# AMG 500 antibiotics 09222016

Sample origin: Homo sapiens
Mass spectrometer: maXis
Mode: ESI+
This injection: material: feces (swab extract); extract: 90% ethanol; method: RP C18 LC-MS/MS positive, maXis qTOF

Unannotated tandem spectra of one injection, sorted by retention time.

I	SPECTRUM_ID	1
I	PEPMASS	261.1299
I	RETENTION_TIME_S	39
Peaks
148.9420/5
186.9364/8
219.9395/5
233.0413/9
259.1212/7
261.1286/100

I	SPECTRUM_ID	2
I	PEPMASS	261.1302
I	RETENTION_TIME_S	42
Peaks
181.9657/3
186.9962/7
196.9178/12
203.1806/10
221.0354/7
243.2001/11
261.1327/100

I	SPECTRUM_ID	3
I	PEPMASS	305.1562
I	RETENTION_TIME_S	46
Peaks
89.0547/11
111.1163/8
147.0199/9
165.0204/8
184.1750/12
204.1025/11
230.9248/10
239.0300/7
253.8814/9
256.8244/14
257.2318/8
263.9006/19
303.1336/10
305.1539/100

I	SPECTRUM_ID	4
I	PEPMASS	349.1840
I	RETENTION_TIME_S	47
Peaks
151.9972/9
155.1016/10
158.9786/6
166.0900/9
171.1025/10
173.0788/7
177.1153/10
198.9427/8
219.8769/6
227.2039/18
305.0734/7
328.0532/7
333.8893/8
349.1803/100

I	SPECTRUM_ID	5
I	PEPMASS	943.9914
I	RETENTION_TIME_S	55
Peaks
254.0037/7
265.0423/8
393.2944/7
404.0717/8
452.1422/7
468.8497/10
491.1353/7
518.9927/7
545.0212/8
594.2324/8
658.6246/10
664.8775/8
676.1981/8
943.9845/100

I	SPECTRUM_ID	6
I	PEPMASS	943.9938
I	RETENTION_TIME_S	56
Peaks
131.0882/14
212.1491/9
243.9443/9
389.0032/12
484.6678/10
521.0004/10
539.2642/9
547.0785/10
586.3857/9
633.8972/11
682.9307/14
706.6123/10
774.3724/9
943.9949/100

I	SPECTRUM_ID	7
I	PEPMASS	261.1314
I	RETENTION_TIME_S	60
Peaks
85.1027/6
162.9823/4
180.9207/4
183.9116/5
186.0808/6
188.9517/7
199.1669/10
199.9963/6
209.0093/4
236.9432/7
244.1702/4
255.9571/5
259.1088/13
261.1295/100

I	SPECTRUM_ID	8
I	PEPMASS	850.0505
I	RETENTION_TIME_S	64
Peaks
185.9448/7
221.9591/8
225.8645/7
236.9546/12
245.9416/9
249.9237/8
411.9615/9
451.9543/8
563.9716/8
693.9925/12
695.9924/10
807.9983/100
809.0009/15
850.0579/8

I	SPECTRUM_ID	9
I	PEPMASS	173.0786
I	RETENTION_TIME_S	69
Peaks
84.9610/29
99.0806/8
114.0904/13
127.0004/10
128.9873/8
131.9324/11
132.0064/24
136.9307/8
149.9439/19
150.0189/12
155.1079/11
156.9678/14
162.0157/15
173.0804/100

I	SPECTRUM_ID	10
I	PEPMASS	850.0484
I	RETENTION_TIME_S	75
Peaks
152.0130/5
231.1532/7
234.9573/6
241.9465/5
244.9285/7
245.9378/19
256.9021/5
320.9112/6
370.1233/5
536.8785/6
543.9603/6
675.9808/14
807.9986/100
809.0070/22

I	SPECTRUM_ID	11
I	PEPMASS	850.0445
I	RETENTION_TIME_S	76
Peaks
164.9581/7
173.9943/9
210.9202/14
211.9101/9
228.9124/10
245.9395/23
246.9196/13
359.9415/9
563.9619/12
648.5242/7
675.9803/32
734.7049/8
807.9961/100
809.0109/26

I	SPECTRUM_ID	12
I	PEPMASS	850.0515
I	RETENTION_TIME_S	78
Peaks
227.9089/6
232.9258/7
234.9671/6
246.9226/22
263.9433/6
333.0813/7
453.3784/8
563.9653/12
564.9576/7
583.9814/9
675.9813/18
694.0085/7
807.9980/100
808.9880/24

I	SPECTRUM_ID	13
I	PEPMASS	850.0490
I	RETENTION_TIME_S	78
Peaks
212.9122/16
235.9837/10
245.9351/23
246.9208/16
266.0050/13
297.9346/10
319.9292/14
339.9377/13
439.9276/9
451.9531/14
563.9508/17
639.4503/12
808.0059/100
808.9942/27

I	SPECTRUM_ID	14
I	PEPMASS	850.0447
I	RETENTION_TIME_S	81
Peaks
173.9891/8
216.9558/10
245.9340/22
247.9372/9
320.9186/9
321.9406/9
431.9428/7
523.9490/9
543.2128/8
675.9763/8
694.0176/10
808.0018/100
809.0051/13
850.0461/20

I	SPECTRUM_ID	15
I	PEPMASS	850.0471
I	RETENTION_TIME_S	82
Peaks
185.9487/15
226.9371/7
248.9316/7
319.9226/8
431.9510/8
656.9775/10
665.7522/8
675.9673/9
692.9535/8
694.0012/8
808.0035/100
808.3110/9
809.0099/24
850.0488/22

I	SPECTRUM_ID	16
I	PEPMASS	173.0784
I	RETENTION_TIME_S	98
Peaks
85.0288/14
105.0106/15
122.0170/10
129.0239/19
130.9349/9
131.9342/12
133.9955/5
149.9438/15
150.0114/12
152.9444/11
155.1055/14
163.0406/13
163.9999/5
173.0758/100

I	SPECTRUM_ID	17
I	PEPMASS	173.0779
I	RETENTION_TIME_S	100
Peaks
84.9526/9
99.0818/8
131.0948/10
131.9294/35
150.9348/9
163.9854/11
167.9498/20
173.0795/100

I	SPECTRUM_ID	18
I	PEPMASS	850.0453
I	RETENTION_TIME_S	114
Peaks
155.9813/10
233.9776/10
236.9607/13
242.0632/24
245.9370/33
246.9198/10
258.1873/10
313.0063/12
385.6827/10
542.7281/11
675.9813/11
783.1699/10
807.9998/100
809.0131/20

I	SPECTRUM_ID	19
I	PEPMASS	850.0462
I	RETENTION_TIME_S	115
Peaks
182.9689/24
227.9249/16
243.9439/15
248.9123/17
275.8940/11
299.9273/19
317.9277/18
319.9300/11
342.9263/11
471.9555/14
675.9787/42
807.9979/100
809.0079/48
850.0505/19

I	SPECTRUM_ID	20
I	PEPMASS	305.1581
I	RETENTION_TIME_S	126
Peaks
87.0434/8
114.9582/8
121.0282/7
127.1110/12
144.9775/7
157.0733/11
184.0672/9
227.2033/15
239.9940/8
253.8785/7
263.9064/9
283.0087/9
303.1378/11
305.1600/100

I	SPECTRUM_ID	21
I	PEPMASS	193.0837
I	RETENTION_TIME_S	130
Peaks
116.9863/12
118.9360/18
135.0425/32
164.9462/32
164.9838/23
169.9551/15
170.9416/15
193.0851/100

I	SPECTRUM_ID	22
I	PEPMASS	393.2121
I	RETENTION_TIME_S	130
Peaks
102.0687/89
129.9737/68
143.0488/64
168.9942/79
191.0995/62
248.9127/66
254.9368/66
281.1633/59
314.9691/57
335.2126/48
347.1817/70
348.2202/100
354.8864/93
369.8537/70

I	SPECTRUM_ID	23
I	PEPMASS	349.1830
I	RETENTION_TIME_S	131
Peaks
103.0983/7
167.0779/8
172.1281/9
179.0743/6
182.2027/4
221.0664/8
235.2431/7
258.0225/5
299.0536/6
303.8755/10
327.1630/24
345.0489/6
347.1851/5
349.1869/100

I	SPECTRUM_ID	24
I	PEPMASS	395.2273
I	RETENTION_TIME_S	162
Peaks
89.0602/100
90.0627/6
133.0861/57
134.0901/6
144.0775/17
155.0999/6
166.0912/24
175.0946/8
177.1122/44
188.0999/7
217.0894/9
221.1345/7
283.1751/10
393.2108/20

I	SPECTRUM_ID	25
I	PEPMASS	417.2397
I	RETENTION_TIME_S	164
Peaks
89.0599/100
90.0610/6
102.0662/8
107.0715/5
124.0799/12
133.0847/48
134.0880/10
144.0767/18
166.0894/25
175.0977/6
177.1119/31
188.1001/6
193.0466/6
283.1780/10

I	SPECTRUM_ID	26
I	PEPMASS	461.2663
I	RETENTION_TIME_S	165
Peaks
80.0547/7
87.0455/11
89.0604/100
124.0820/7
133.0852/59
134.0890/6
144.0766/29
146.0952/5
155.1008/9
166.0898/18
177.1125/34
188.1042/8
221.1363/12
283.1752/8

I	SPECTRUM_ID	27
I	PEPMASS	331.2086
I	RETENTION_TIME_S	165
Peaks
88.0782/4
91.0527/5
133.0843/16
158.9129/5
164.1050/10
177.1056/5
178.0779/5
207.0947/5
251.0751/5
258.0850/5
267.1007/7
295.0998/28
329.1948/16
331.2065/100

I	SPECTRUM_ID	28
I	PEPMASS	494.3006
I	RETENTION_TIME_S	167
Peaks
80.0554/22
87.0451/10
89.0600/100
90.0651/8
102.0673/28
124.0813/11
133.0857/86
146.0942/16
155.0992/16
166.0897/6
177.1119/35
188.1047/6
193.0498/26
237.0769/8

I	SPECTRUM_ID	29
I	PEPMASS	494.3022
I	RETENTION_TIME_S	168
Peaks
80.0569/8
89.0605/86
102.0695/12
111.0751/8
124.0802/17
133.0852/100
146.0947/17
149.0231/9
155.0994/22
177.1106/21
188.1014/8
193.0504/16
219.1241/9
492.2958/8

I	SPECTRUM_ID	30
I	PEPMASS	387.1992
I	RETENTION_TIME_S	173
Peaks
107.0102/4
111.1169/3
120.0813/3
131.0861/3
163.0326/3
177.1146/3
215.1251/4
215.1758/6
262.1288/6
267.1325/4
285.1832/5
368.2737/3
385.1886/3
387.1982/100

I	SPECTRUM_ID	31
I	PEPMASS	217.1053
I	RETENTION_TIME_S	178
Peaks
111.1207/4
127.1114/7
135.9251/6
137.0930/8
198.1859/12
215.0934/7
217.1020/100

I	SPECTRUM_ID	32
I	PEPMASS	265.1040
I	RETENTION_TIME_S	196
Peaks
149.0202/10
157.0003/7
160.0166/8
161.0669/8
162.9712/10
163.0779/12
166.0534/9
193.1391/16
195.0159/6
202.1056/10
204.0307/7
207.1127/13
263.1553/15
265.1054/100

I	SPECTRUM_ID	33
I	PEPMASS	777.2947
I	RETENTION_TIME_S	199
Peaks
89.0573/3
126.1043/3
193.0543/4
199.1297/2
215.0312/6
237.0749/4
281.1063/2
385.0978/3
386.0938/7
419.2159/3
693.9857/5
774.4301/2
775.3663/2
777.2943/100

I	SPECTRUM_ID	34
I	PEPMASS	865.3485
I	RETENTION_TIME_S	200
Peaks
133.0860/2
149.0248/5
193.0498/5
215.0277/3
237.0772/3
385.0917/6
386.0972/11
430.1273/2
474.1426/2
646.3895/3
785.3613/3
844.3773/3
861.4091/4
865.3479/100

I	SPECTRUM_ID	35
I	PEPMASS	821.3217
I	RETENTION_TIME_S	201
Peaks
184.1354/6
185.1261/4
193.0447/7
215.0288/8
215.1283/4
278.1677/5
385.0876/5
386.0966/7
395.2516/4
430.1286/6
462.1565/4
598.2806/4
745.4229/4
821.3177/100

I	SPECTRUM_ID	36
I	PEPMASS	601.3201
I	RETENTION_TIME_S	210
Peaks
81.0679/2
95.0875/1
123.1193/1
215.1299/2
225.0716/2
227.1983/2
243.1415/1
311.1542/2
413.2130/2
414.1371/1
545.3563/1
598.6924/2
599.2681/13
601.3191/100

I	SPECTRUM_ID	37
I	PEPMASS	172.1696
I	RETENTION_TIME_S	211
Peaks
89.0576/3
125.0911/11
172.1712/100

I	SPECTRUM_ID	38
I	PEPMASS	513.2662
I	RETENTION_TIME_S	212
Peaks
89.0616/6
93.0685/5
163.1102/6
177.1131/6
179.1254/8
185.1018/7
354.0240/5
447.1779/6
451.1926/10
495.0535/8
511.2148/12
511.2454/8
511.2819/11
513.2659/100

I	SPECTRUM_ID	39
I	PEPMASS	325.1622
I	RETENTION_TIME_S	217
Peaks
86.0615/10
94.9784/8
123.1143/19
147.1142/7
156.9858/11
171.0152/9
183.1341/8
187.1454/7
263.1652/6
265.1412/36
285.2726/11
308.2984/11
323.1827/57
325.1594/100

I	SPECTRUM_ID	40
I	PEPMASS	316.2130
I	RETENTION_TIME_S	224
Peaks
84.0424/13
122.0300/31
125.0927/15
158.1195/100
193.0476/17
205.9893/16
214.1906/16
227.1331/17
242.1346/35
243.1379/27
261.1230/18
261.2222/17
274.2043/15
298.2748/16

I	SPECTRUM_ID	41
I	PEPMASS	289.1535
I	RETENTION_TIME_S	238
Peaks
81.0717/22
88.0769/45
95.0837/24
102.0629/12
106.0858/100
136.1365/13
168.0219/11
213.9142/15
214.2158/12
227.2029/47
228.2426/13
270.2444/20
271.2825/11
289.1505/41

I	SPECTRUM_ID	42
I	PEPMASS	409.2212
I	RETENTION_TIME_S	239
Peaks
93.0714/10
107.0832/12
149.1311/16
189.1139/7
219.2785/9
233.1912/7
289.1912/7
296.0201/6
349.2027/29
351.1792/14
351.2018/10
387.1650/6
407.2211/9
409.2233/100

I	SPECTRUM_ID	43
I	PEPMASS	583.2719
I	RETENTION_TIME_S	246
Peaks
89.0610/10
131.0880/6
145.1027/10
159.1156/9
201.1622/15
341.2062/8
343.1904/6
401.2346/11
461.2538/6
463.2281/6
521.2703/12
523.2461/10
581.2914/88
583.2725/100

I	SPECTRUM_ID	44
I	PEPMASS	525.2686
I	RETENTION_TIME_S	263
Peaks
79.0553/6
93.0710/6
95.0858/8
119.0840/6
145.1045/5
203.1771/9
403.2462/6
405.2210/6
411.1647/14
463.2644/16
465.2569/13
466.2495/7
523.2900/100
525.2705/70

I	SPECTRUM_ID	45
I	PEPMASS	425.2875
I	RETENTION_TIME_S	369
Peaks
89.0612/1
93.0681/1
103.0449/1
109.1027/1
121.0297/1
133.0936/1
135.1164/2
151.1144/1
155.0975/1
199.1225/1
299.1911/1
383.7968/1
423.2758/2
425.2868/100

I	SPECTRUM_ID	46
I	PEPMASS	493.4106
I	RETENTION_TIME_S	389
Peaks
85.1010/5
89.0606/21
90.0643/1
99.1190/1
133.0857/18
155.1778/2
177.1127/7
195.1219/2
211.2466/1
239.1481/3
283.1768/5
283.2629/100
284.2664/17
493.4131/2

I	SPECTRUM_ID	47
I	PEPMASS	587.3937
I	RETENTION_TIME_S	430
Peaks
85.1027/5
87.0556/3
135.0836/3
163.1464/4
190.1726/4
213.1296/3
283.2656/3
323.2619/3
347.2962/4
347.3415/3
406.3800/3
527.3931/4
585.3984/60
587.3940/100

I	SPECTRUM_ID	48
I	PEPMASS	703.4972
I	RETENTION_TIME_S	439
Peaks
87.0445/3
135.1153/2
191.1857/1
311.2946/5
312.2953/2
313.2993/2
391.1540/1
419.2207/1
629.4253/11
630.4203/5
631.4344/2
655.4437/3
701.4432/56
703.4978/100

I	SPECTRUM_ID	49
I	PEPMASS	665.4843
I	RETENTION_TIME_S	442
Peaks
85.1002/1
95.0852/1
133.0853/2
177.1119/1
205.1070/1
311.2948/100
312.2983/21
313.3023/2
325.3111/12
326.3124/3
663.4429/1

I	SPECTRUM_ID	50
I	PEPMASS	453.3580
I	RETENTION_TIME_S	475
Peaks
98.9846/78
99.9859/4
116.9970/16
121.1015/4
122.0986/7
135.0070/8
142.1223/5
155.1782/8
169.1963/5
173.1312/6
267.1635/10
270.2136/6
433.3495/7
453.3551/100

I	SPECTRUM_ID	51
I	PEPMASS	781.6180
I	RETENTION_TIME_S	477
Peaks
89.0585/2
117.0905/3
175.1369/2
227.1987/5
256.2331/2
283.2621/5
284.2653/6
285.2667/2
310.2845/2
311.2989/2
483.4639/2
778.5504/2
779.5259/8
781.6178/100

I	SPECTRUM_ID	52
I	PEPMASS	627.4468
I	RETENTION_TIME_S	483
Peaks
132.0802/3
137.1083/3
173.1273/2
190.1767/3
231.0971/3
311.3018/3
341.3288/4
457.7918/3
567.4268/3
623.4426/4
624.3912/3
624.4568/48
625.4572/12
627.4464/100

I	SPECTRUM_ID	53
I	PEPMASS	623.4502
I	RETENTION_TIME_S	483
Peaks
98.9863/2
117.0903/5
131.0716/2
175.1404/2
189.1763/2
209.2261/2
308.2682/2
309.2732/3
339.3248/21
340.3277/4
344.0704/2
505.1588/2
621.4346/2
623.4514/100

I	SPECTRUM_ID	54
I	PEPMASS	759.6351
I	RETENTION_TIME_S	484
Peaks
97.0649/2
98.9855/2
117.0926/4
175.1300/2
255.2311/7
256.2321/2
283.2632/100
284.2662/18
285.2698/2
297.2374/2
311.2980/10
701.5132/2
757.0297/2
757.5436/17

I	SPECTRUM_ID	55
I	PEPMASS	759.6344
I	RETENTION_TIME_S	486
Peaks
115.1089/1
117.0920/3
156.1032/2
214.1424/2
233.1696/1
255.2326/9
256.2377/4
283.2627/100
284.2647/19
285.2724/2
311.2951/12
312.3002/2
696.6074/2
757.5450/15

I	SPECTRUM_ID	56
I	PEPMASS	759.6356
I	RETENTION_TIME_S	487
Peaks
95.0859/1
99.0762/1
117.0901/2
137.1318/1
156.1004/4
175.1357/3
255.2309/12
256.2358/3
283.2629/100
284.2668/15
311.2964/7
312.3036/2
581.4478/1
757.5416/9

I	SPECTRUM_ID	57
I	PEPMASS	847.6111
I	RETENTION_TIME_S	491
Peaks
87.0444/3
98.9853/10
283.2635/3
311.2962/11
367.3587/5
368.3632/8
409.3447/4
411.3625/3
667.4856/3
675.9786/4
808.0029/11
809.0085/4
843.6570/5
847.6125/100

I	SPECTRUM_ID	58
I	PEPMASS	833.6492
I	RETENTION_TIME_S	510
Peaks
117.0924/6
156.1042/5
215.1374/2
231.1929/2
283.2607/6
309.2764/4
310.2787/2
311.2884/6
312.2991/3
551.3956/2
829.6058/20
830.6089/27
831.6078/10
833.6480/100

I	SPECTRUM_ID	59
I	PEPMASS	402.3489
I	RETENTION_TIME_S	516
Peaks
81.0746/9
107.0828/10
109.0639/11
111.1145/11
116.0633/11
136.0532/23
137.0625/42
138.0672/38
150.0674/12
177.0927/34
178.0982/15
191.1036/13
307.3010/8
402.3529/100

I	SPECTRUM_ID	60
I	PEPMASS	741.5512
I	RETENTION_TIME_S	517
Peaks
117.0881/6
175.1297/4
283.2657/19
284.2658/8
309.2746/12
311.2935/15
501.4429/3
619.5163/4
720.6904/4
737.4898/3
737.5897/55
738.5977/65
739.5994/22
741.5524/100

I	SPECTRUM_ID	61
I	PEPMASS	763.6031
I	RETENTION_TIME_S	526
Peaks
87.0464/2
89.0586/2
95.0869/3
98.9863/2
189.0941/1
283.2627/2
284.2606/2
285.2585/2
309.2787/14
310.2826/2
395.3885/16
396.3881/3
760.6099/2
763.6051/100

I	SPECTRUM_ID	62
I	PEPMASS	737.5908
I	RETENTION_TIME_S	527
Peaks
117.0922/1
217.1419/1
233.1775/1
255.2294/1
283.2631/7
284.2608/1
309.2774/8
311.2921/1
367.3546/1
482.3644/1
733.5734/1
735.4703/1
735.5232/2
737.5925/100

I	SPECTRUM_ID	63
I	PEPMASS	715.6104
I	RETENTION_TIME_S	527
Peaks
97.1006/2
117.0913/3
122.1074/2
255.2304/22
280.2499/2
283.2037/2
283.2632/100
284.2648/16
285.2684/3
311.2958/20
312.3005/4
694.5735/2
695.5825/2
712.5910/2

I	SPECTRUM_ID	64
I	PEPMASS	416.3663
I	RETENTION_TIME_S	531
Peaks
123.0812/11
133.0875/5
135.0810/4
150.0686/17
151.0752/100
152.0795/16
177.0907/18
191.1080/12
205.1216/7
366.4073/5
396.4214/6
414.3936/7
414.4285/7
416.3657/77

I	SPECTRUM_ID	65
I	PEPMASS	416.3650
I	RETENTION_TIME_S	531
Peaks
97.0998/4
123.0819/4
135.0795/4
150.0680/13
151.0748/87
152.0794/10
159.0815/4
177.0907/7
191.1069/24
205.1222/3
396.4203/10
414.3877/6
414.4374/8
416.3652/100

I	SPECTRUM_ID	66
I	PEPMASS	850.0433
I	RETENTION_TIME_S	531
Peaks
101.0960/16
117.0926/36
121.1002/17
175.1343/19
245.9398/15
255.2318/38
283.2641/100
284.2688/25
309.2826/28
310.2815/12
311.2935/24
325.2734/14
808.0013/90
808.9970/18

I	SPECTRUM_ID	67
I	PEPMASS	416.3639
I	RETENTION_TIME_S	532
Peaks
122.0722/4
123.0796/4
150.0659/8
151.0756/86
152.0805/12
165.0887/3
176.0832/3
177.0899/9
178.0984/4
191.1063/15
205.1214/6
396.4199/6
414.4280/4
416.3655/100

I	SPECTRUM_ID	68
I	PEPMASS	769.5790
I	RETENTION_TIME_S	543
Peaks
89.0594/3
165.1122/1
183.8333/1
199.1719/1
256.2288/1
283.2613/2
309.2792/5
310.2815/2
311.2900/5
464.7608/1
766.1355/1
766.6025/2
767.6087/2
769.5818/100

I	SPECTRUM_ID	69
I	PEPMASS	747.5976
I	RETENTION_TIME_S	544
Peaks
97.1032/5
135.1155/5
161.1313/6
199.1701/99
200.1690/8
227.2001/65
228.2059/18
255.2337/60
256.2315/5
264.2705/8
283.2623/100
284.2681/16
311.2947/78
312.2963/28

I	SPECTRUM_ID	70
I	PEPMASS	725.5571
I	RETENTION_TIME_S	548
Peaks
105.0752/2
107.0868/3
133.0815/3
175.1310/2
187.1448/2
255.2375/2
283.2611/3
309.2173/3
309.2791/34
310.2824/9
311.2983/10
312.2963/6
525.3853/3
725.5562/100

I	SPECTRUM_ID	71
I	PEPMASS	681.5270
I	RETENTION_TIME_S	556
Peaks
109.1029/10
135.1197/9
191.1237/7
264.2780/10
265.2686/7
278.2845/15
311.2900/65
312.2680/7
643.5143/7
662.6387/13
664.6259/9
665.6226/8
679.5757/14
681.5237/100

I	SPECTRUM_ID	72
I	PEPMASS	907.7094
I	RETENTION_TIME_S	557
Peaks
133.0834/2
227.1994/10
228.2015/3
255.2320/75
256.2364/10
257.2351/2
283.2614/72
284.2642/14
299.2562/2
311.2950/100
312.2984/30
313.2992/2
387.3109/2
903.6746/2

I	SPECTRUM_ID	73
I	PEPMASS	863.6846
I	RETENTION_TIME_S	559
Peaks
227.2033/10
255.2315/100
256.2336/18
257.2396/4
281.2448/3
283.2630/87
284.2647/23
299.2579/3
311.2948/72
312.2964/16
313.2982/3
417.2071/3
431.1879/2
593.2679/3

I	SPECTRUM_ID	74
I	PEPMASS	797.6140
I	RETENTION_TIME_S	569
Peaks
136.1133/2
139.1090/1
175.1078/1
255.2315/3
256.2466/1
283.2603/2
284.2701/2
541.3673/1
569.1179/1
569.4029/1
783.9983/1
793.5034/1
794.4923/1
797.6115/100

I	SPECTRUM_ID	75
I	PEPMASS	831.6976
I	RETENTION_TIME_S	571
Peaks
89.0602/2
167.1580/1
174.1281/1
267.7070/2
282.2734/1
283.2635/100
284.2150/1
284.2633/14
285.2755/4
310.2755/1
311.2234/1
311.2935/98
312.2984/26
372.3150/1

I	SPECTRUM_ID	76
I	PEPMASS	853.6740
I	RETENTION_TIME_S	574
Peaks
269.2477/1
283.2618/2
284.2619/1
311.2896/2
312.2963/1
569.4045/1
570.3984/1
849.6440/1
849.7195/1
851.6637/1
853.6748/100

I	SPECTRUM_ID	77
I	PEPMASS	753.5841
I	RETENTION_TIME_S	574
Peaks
81.0715/1
129.0683/1
177.0925/1
229.1196/1
283.2672/2
497.3462/1
537.4752/2
665.5530/1
694.5879/1
707.5656/1
711.9864/1
750.5272/1
751.6254/1
753.5826/100

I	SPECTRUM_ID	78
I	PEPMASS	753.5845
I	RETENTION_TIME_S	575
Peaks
95.0859/1
173.1385/1
177.1668/1
283.2692/1
376.3184/1
395.3217/1
526.4322/1
562.4301/1
676.5618/1
694.5789/1
696.6058/1
697.5607/1
751.2482/1
753.5873/100

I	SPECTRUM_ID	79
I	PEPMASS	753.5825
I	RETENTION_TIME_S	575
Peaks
149.1035/1
173.1258/1
181.1257/1
198.1345/1
255.2112/1
311.3030/1
676.5684/1
688.1048/1
692.5777/1
694.5668/1
694.6042/1
750.4706/1
750.6198/1
753.5862/100

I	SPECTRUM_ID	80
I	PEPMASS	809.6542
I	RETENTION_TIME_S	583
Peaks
144.0652/1
283.2623/4
284.2670/1
307.2553/2
309.2815/3
311.2982/2
709.4467/1
724.2916/1
796.3770/1
799.9868/1
800.9570/1
806.6671/2
806.7355/1
809.6529/100

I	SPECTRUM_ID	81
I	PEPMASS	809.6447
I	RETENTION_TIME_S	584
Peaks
283.2639/2
309.0295/1
311.2968/1
313.2639/1
460.3889/1
489.1449/1
525.3859/1
541.3793/1
805.5945/1
805.6895/1
807.5351/1
807.5944/1
807.6794/1
809.6470/100

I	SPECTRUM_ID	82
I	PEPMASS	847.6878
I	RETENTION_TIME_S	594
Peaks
255.2323/12
256.2350/2
283.2631/100
284.2666/13
285.2731/2
311.2945/17
312.2990/3

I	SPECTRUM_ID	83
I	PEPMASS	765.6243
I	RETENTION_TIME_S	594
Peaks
85.0651/1
151.0754/1
191.1060/1
201.0757/1
283.2639/3
284.2733/2
509.3596/1
675.5161/1
678.4622/2
710.4981/1
744.6709/1
763.5207/2
763.6220/2
765.6238/100

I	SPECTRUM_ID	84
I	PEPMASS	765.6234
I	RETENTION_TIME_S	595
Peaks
121.0981/1
163.0788/1
190.1917/1
197.1495/1
199.0005/1
271.1704/1
284.2640/1
311.2954/2
312.2925/1
376.1764/1
495.2338/1
515.0436/1
763.5447/1
765.6209/100

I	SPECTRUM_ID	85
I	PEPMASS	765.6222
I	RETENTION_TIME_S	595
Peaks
83.0878/1
121.0057/1
167.0707/2
194.9904/1
218.1700/1
284.2632/1
311.2881/1
312.3008/1
457.8828/1
481.3646/1
525.2772/1
762.6024/1
763.5298/2
765.6237/100

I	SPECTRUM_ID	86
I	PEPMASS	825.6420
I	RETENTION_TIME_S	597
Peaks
131.0914/1
283.2662/4
284.2663/2
285.2701/1
311.2936/2
569.4008/2
821.6921/1
822.0058/1
822.5101/1
822.6900/2
823.4113/1
823.6586/1
823.7026/1
825.6443/100

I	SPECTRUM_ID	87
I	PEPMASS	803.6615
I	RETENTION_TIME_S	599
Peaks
255.2324/14
256.2370/2
283.2636/100
284.2668/19
285.2683/1
311.2952/14
312.2969/3

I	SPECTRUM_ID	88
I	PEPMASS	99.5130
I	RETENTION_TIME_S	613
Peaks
74.9260/1
74.9385/2
80.0034/1
87.0073/2
88.0052/24
92.9490/1
96.0093/1
97.0102/100
98.0103/9

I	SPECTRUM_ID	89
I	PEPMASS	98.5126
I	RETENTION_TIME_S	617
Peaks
77.9863/2
77.9983/5
79.0013/3
79.9405/1
82.9983/3
84.0022/3
86.0069/7
86.9289/2
87.0051/68
90.9490/1
95.0119/8
95.0929/2
96.0091/100
97.0105/38

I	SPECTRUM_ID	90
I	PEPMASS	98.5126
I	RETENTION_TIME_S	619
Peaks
78.0010/5
86.0077/15
87.0053/100
88.0288/4
89.9451/2
90.9480/3
92.9930/5
93.1122/3
95.0114/3
96.0098/97
97.0100/16

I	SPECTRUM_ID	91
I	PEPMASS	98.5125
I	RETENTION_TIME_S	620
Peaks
77.9897/4
82.9962/3
86.0079/16
87.0050/100
88.0226/3
90.9471/7
95.0134/7
95.9864/5
96.0102/84
97.0049/2
